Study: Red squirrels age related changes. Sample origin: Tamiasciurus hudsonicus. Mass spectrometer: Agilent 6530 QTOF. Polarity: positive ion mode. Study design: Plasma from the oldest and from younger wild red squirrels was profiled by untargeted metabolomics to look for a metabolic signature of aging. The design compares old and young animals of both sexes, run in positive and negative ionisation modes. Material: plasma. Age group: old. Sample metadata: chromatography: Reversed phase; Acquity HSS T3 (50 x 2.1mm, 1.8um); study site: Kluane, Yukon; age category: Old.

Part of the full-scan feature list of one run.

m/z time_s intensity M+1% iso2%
443.241 1300 5.2e4 26 5
295.226 1302 2.2e4 20 -
518.326 1303 4.8e5 28 5
540.308 1303 2.5e5 28 6
335.220 1303 4.3e4 19 -
278.639 1303 3.1e4 31 -
389.305 1305 2.1e4 30 -
371.294 1305 2.0e4 26 -
429.298 1305 6.1e4 28 -
476.279 1305 2.6e4 29 -
84.960 1306 2.5e4 - -
125.986 1306 5.2e4 - -
309.205 1307 1.4e5 17 -
199.169 1307 2.0e4 14 -
319.225 1308 8.7e4 19 -
427.283 1308 3.0e4 27 -
297.242 1308 2.2e4 - -
357.279 1308 7.6e4 26 -
415.283 1309 6.8e4 26 4
321.241 1309 2.3e5 18 3
380.256 1310 7.2e4 21 4
280.159 1310 3.6e4 17 -
343.223 1310 2.9e4 22 -
281.247 1310 2.6e4 21 -
581.437 1310 2.6e4 36 -
339.159 1310 3.3e4 15 41
559.456 1310 2.4e4 37 -
540.308 1311 6.9e5 29 6
278.640 1312 7.9e4 30 -
537.298 1312 7.2e4 57 -
518.326 1312 2.2e6 30 6
795.954 1312 3.0e4 104 -
476.280 1314 1.6e5 26 4
498.262 1314 3.0e4 28 -
321.241 1316 2.8e5 19 3
516.306 1316 5.4e4 28 -
429.298 1316 3.4e4 29 -
371.295 1316 2.2e4 25 -
494.325 1316 9.0e4 27 6
291.194 1317 2.0e4 19 -
431.315 1318 2.5e4 35 9
319.225 1318 7.3e4 19 -
542.323 1320 3.8e5 29 -
279.648 1320 7.7e4 28 -
539.313 1320 3.6e4 58 -
520.341 1321 1.4e6 31 6
544.340 1322 4.6e5 30 6
482.325 1322 1.7e5 25 4
478.293 1322 1.1e5 25 5
566.322 1323 1.2e5 30 -
504.307 1323 5.5e4 26 7
568.338 1323 3.3e4 31 -
291.647 1323 2.7e4 30 -
500.276 1323 2.2e4 30 -
518.322 1323 1.9e4 - -
502.294 1324 4.4e4 25 -
279.194 1325 1.0e5 - -
125.986 1325 5.8e4 - -
257.211 1325 3.0e4 15 -
84.960 1325 2.6e4 - -
143.959 1325 2.1e4 - -
321.241 1326 1.1e5 18 -
429.320 1326 6.8e4 25 -
337.236 1326 4.2e4 22 4
281.247 1326 2.5e4 20 -
473.346 1326 7.2e4 28 6
279.648 1327 7.0e4 7 -
517.371 1327 3.8e4 - -
542.323 1327 4.4e5 28 -
539.312 1327 5.2e4 60 -
798.975 1327 2.4e4 91 -
548.299 1327 1.9e4 55 -
520.341 1328 2.8e6 30 6
544.341 1330 8.1e5 31 6
997.628 1330 8.3e4 55 -
568.340 1330 5.1e4 34 -
478.295 1330 2.6e5 25 5
566.323 1330 8.7e4 31 -
502.296 1331 9.3e4 27 5
500.277 1331 3.2e4 27 -
973.627 1331 2.3e4 51 19
526.297 1331 1.9e4 - -
496.342 1331 8.2e5 27 5
991.673 1331 8.5e4 53 16
518.323 1332 1.6e5 26 -
267.647 1332 2.6e4 29 -
323.256 1332 2.5e4 22 7
508.339 1333 3.1e4 29 7
463.304 1333 2.7e4 29 10
279.648 1333 4.0e4 31 -
507.330 1334 3.8e4 - -
551.355 1335 4.0e4 35 8
546.360 1335 8.2e4 31 -
125.986 1335 5.0e4 - -
568.338 1335 5.0e4 - -
595.382 1335 3.4e4 36 -
84.960 1335 2.3e4 - -
143.959 1336 2.4e4 - -
184.985 1336 1.9e4 10 38
321.241 1336 1.0e5 19 -
639.409 1336 3.0e4 36 11
281.248 1336 2.2e4 18 -
683.434 1337 2.3e4 39 13
518.324 1337 5.2e5 26 -
267.647 1337 6.7e4 29 -
515.313 1337 6.5e4 55 -
762.977 1338 3.3e4 85 -
496.341 1338 3.1e6 29 5
991.675 1338 2.0e6 57 19
524.306 1338 2.3e4 - -
522.357 1340 1.9e5 30 -
454.294 1340 3.5e4 25 -
480.310 1341 2.2e4 27 8
540.320 1341 2.1e4 60 -
546.357 1342 5.9e5 31 6
568.339 1342 2.0e5 30 -
292.655 1342 4.0e4 33 -
504.310 1343 3.3e4 29 -
570.354 1343 7.8e4 32 7
125.986 1343 4.5e4 - -
592.337 1343 3.9e4 36 -
429.303 1344 7.0e4 26 -
371.295 1344 5.2e4 27 -
506.360 1344 2.3e4 - -
528.326 1344 2.1e4 34 -
544.339 1345 4.9e5 29 -
280.655 1345 6.8e4 30 -
522.357 1346 2.2e6 31 6
541.327 1346 5.5e4 63 -
801.999 1346 2.4e4 48 11
289.642 1346 2.4e4 31 -
480.310 1347 1.9e5 25 4
502.291 1347 4.2e4 25 -
548.370 1348 2.8e4 - -
518.323 1349 1.9e4 33 -
367.190 1350 2.7e4 22 40
572.371 1350 2.6e4 36 -
594.352 1350 2.2e4 39 12
510.357 1351 4.7e5 27 5
532.339 1351 3.3e5 27 5
377.267 1351 1.9e5 23 4
274.655 1351 3.3e4 29 -
355.284 1351 3.2e4 21 -
365.266 1352 2.2e4 21 -
84.960 1352 2.2e4 - -
548.372 1353 3.2e5 31 6
482.361 1353 4.8e4 28 6
293.663 1353 3.0e4 29 -
570.354 1354 2.6e5 31 -
504.343 1354 3.3e4 29 -
506.329 1354 2.5e4 33 9
351.257 1354 2.1e4 23 -
279.232 1355 2.1e5 20 3
335.152 1355 6.2e4 21 42
317.179 1355 5.8e4 20 -
261.221 1355 3.1e4 19 -
595.403 1355 2.8e4 41 -
323.198 1355 2.2e4 20 -
337.271 1355 3.3e4 20 -
546.354 1356 6.5e5 28 -
420.775 1356 4.0e4 49 -
524.372 1356 9.6e5 29 5
543.343 1356 3.0e4 61 -
482.327 1357 3.0e4 30 -
415.320 1358 2.2e4 32 -
508.376 1358 9.1e4 30 -
303.232 1359 4.8e4 - -
125.986 1359 4.5e4 - -
184.985 1359 2.4e4 8 41
530.360 1359 5.2e4 47 13
282.279 1359 4.0e4 20 -
269.227 1359 4.0e4 22 -
143.959 1359 3.2e4 - -
353.266 1359 2.2e4 - -
441.298 1360 1.9e4 - -
281.663 1360 6.4e4 30 -
543.845 1361 3.6e4 - -
805.024 1361 3.0e4 84 -
552.331 1361 2.7e4 - -
524.373 1362 2.6e6 30 6
482.325 1363 7.7e4 25 5
543.344 1363 5.9e4 - -
305.247 1364 3.9e4 20 -
421.782 1364 2.4e4 50 -
546.354 1365 1.5e6 30 6
357.300 1365 2.0e4 25 -
379.283 1365 3.0e5 21 3
572.371 1366 3.5e5 32 15
550.388 1366 1.4e5 30 -
281.247 1366 2.4e4 21 -
411.252 1366 9.8e4 25 -
337.168 1366 7.7e4 20 41
319.195 1366 6.2e4 20 -
599.435 1366 3.7e4 44 -
389.270 1366 2.4e4 30 -
325.213 1367 1.9e4 20 -
466.329 1370 4.3e4 28 -
560.369 1371 1.5e5 28 6
538.387 1371 1.4e5 29 -
532.376 1373 1.8e5 29 5
395.222 1373 8.3e4 24 40
510.393 1373 7.4e4 30 6
468.346 1373 6.9e4 - -
469.342 1373 2.8e4 - -
490.328 1373 2.5e4 - -
732.481 1373 1.9e4 42 -
295.195 1373 3.7e4 16 -
336.222 1373 3.4e4 22 -
354.196 1373 2.1e4 24 46
379.219 1373 2.0e4 36 -
380.211 1378 9.1e4 24 41
321.212 1378 7.6e4 20 -
603.466 1378 4.6e4 40 12
546.356 1378 4.3e4 27 -
364.208 1378 3.9e4 - -
327.228 1378 2.8e4 20 -
332.293 1378 2.4e4 24 -
362.237 1378 2.1e4 26 -
339.187 1378 2.0e4 26 42
381.297 1378 3.9e4 - -
574.386 1379 2.9e5 32 6
552.404 1379 1.5e5 30 -
293.248 1381 7.4e5 20 2
315.231 1381 1.6e5 20 3
166.101 1381 6.2e4 21 -
261.222 1381 5.2e4 21 -
312.222 1381 3.7e4 44 -
879.741 1385 2.5e4 64 25
365.246 1388 3.8e5 24 3
343.264 1388 1.2e5 23 3
360.291 1388 7.6e4 26 -
191.109 1388 2.6e4 27 -
413.267 1388 1.0e5 25 4
371.316 1389 3.4e4 28 -
393.299 1390 3.9e5 23 3
319.264 1390 9.2e5 23 3
341.246 1390 2.7e5 23 -
179.109 1390 7.5e4 22 -
338.238 1390 7.4e4 45 -
287.237 1390 6.9e4 20 -
336.290 1390 4.5e4 26 -
326.237 1391 3.5e4 43 -
167.109 1392 7.9e4 21 -
314.237 1392 6.2e4 43 -
187.622 1392 2.3e4 28 -
295.264 1393 2.9e5 21 3
263.237 1393 4.6e4 19 -
317.245 1393 2.7e4 22 -
423.253 1394 5.8e4 25 40
323.226 1394 3.0e4 23 5
364.253 1394 2.1e4 34 -
407.251 1394 1.9e4 29 -
360.324 1398 1.2e5 23 -
338.342 1398 7.0e4 23 3
580.434 1399 3.9e4 34 -
602.416 1399 2.1e4 41 -
879.741 1399 3.1e4 59 24
367.262 1401 8.1e4 24 -
345.279 1401 2.3e4 29 5
343.262 1402 3.8e4 25 -
321.280 1402 1.0e5 22 3
180.117 1402 3.0e4 22 -
175.622 1404 5.5e4 22 -
441.299 1407 3.2e4 - -
297.279 1410 6.0e4 20 3
168.117 1410 3.3e4 22 -
188.630 1410 3.1e4 23 -
316.253 1410 2.2e4 38 -
125.986 1414 8.3e4 - -
84.960 1415 3.8e4 2 -
879.742 1415 3.8e4 - -
485.361 1416 3.8e4 34 8
143.959 1417 5.8e4 - -
675.544 1420 2.8e4 42 12
184.985 1421 4.7e4 - -
145.954 1422 2.2e4 - -
608.466 1423 2.4e4 38 11
880.745 1423 2.3e4 41 -
186.981 1423 1.9e4 - -
99.969 1424 1.9e4 - -
168.982 1425 3.8e4 - -
701.560 1426 6.3e4 44 12
723.543 1426 4.3e4 47 12
778.539 1427 5.1e4 48 -
800.523 1427 4.8e4 49 14
689.560 1432 1.0e5 44 11
671.575 1432 8.4e4 52 13
711.541 1432 4.5e4 42 11
469.364 1434 5.2e4 32 6
754.538 1434 3.8e4 48 14
429.373 1434 2.1e4 30 7
189.638 1435 3.0e4 24 -
425.340 1436 1.9e4 28 -
804.551 1436 1.1e5 50 15
826.537 1437 5.3e4 53 -
730.539 1437 4.0e4 47 15
752.521 1437 2.4e4 49 -
742.540 1438 2.5e4 46 13
780.556 1439 6.6e5 49 13
802.538 1439 3.3e5 48 -
409.754 1439 6.7e4 48 -
799.524 1439 2.1e4 101 -
671.574 1442 2.3e4 50 12
703.577 1445 8.9e5 45 10
371.265 1445 7.6e4 43 -
722.546 1445 3.2e4 86 -
400.765 1445 1.9e4 51 -
725.559 1446 2.6e5 44 10
830.566 1447 5.1e4 50 15
852.552 1447 3.0e4 54 -
790.536 1448 2.0e4 46 -
768.553 1449 3.8e4 49 15
828.551 1449 2.0e5 52 -
422.761 1449 4.2e4 49 -
806.570 1450 4.9e5 50 14
766.536 1450 2.0e4 43 -
744.553 1451 5.9e4 48 12
756.555 1453 9.8e5 48 12
778.537 1454 2.1e5 46 -
397.754 1455 4.1e4 47 -
729.590 1455 2.3e4 44 12
84.960 1456 2.3e4 - -
143.959 1457 4.0e4 - -
184.985 1457 3.3e4 8 40
168.982 1457 2.7e4 19 4
125.986 1457 5.3e4 - -
410.762 1458 4.8e4 16 5
705.591 1459 4.4e4 46 13
806.570 1461 3.9e5 50 -
828.552 1461 1.3e5 52 -
422.761 1461 2.9e4 51 -
854.567 1461 2.4e4 57 29
832.585 1462 6.7e4 52 18
717.591 1462 2.2e4 45 15
830.563 1462 4.0e4 42 -
808.583 1463 1.2e5 49 16
411.264 1463 2.5e4 - -
770.569 1463 1.8e4 47 22
804.553 1463 2.6e5 50 -
801.540 1463 2.1e4 100 -
782.571 1464 1.4e6 51 14
758.572 1468 1.5e6 48 13
780.554 1470 2.5e5 44 -
777.542 1470 2.0e4 96 -
770.570 1470 4.5e4 45 15
398.762 1470 4.4e4 48 -
792.580 1471 3.0e4 53 21
830.568 1472 1.8e5 50 17
423.770 1472 3.4e4 56 -
808.586 1473 6.7e5 52 15
784.587 1476 1.2e6 50 14
803.556 1476 2.0e4 104 -
411.770 1477 4.5e4 49 -
731.608 1479 1.1e5 46 11
143.959 1479 3.5e4 - -
753.589 1479 2.9e4 48 13
184.985 1479 2.7e4 - -
168.982 1479 2.2e4 20 5
830.569 1481 5.3e4 54 -
806.570 1482 2.9e5 50 -
766.575 1482 7.0e4 48 -
788.567 1482 2.1e4 50 108
369.353 1482 1.0e5 29 5
856.584 1482 5.3e4 54 22
834.603 1483 2.6e5 54 16
768.592 1483 1.0e5 44 13
796.588 1483 3.0e5 50 14
818.569 1483 6.7e4 51 -
734.571 1484 1.3e5 42 11
756.555 1484 3.6e4 44 -
810.601 1485 2.8e5 51 14
832.582 1486 8.0e4 52 -
772.586 1486 2.1e5 48 13
794.568 1486 6.3e4 48 -
784.586 1489 1.2e6 51 14
803.555 1489 1.8e4 102 -
768.590 1491 5.1e4 48 13
757.620 1492 1.9e4 - -
744.589 1493 3.1e4 47 13
760.586 1494 8.5e5 48 13
779.558 1494 1.9e4 95 -
782.568 1495 2.6e5 46 -
399.770 1495 5.0e4 49 -
184.985 1497 2.8e4 8 41
168.983 1497 2.4e4 - -
125.986 1497 5.4e4 - -
143.959 1497 3.4e4 - -
84.960 1498 2.4e4 - -
794.606 1499 1.4e5 51 14
816.586 1499 5.5e4 53 -
834.601 1499 3.2e5 54 19
856.583 1499 1.3e5 53 18
436.779 1499 2.4e4 58 -
436.776 1500 2.5e4 56 -
792.573 1501 2.3e4 - -
808.584 1501 7.6e4 50 -
770.605 1501 3.6e4 49 16
424.777 1502 3.5e4 48 -
832.584 1503 2.0e5 51 -
810.602 1504 1.4e6 53 16
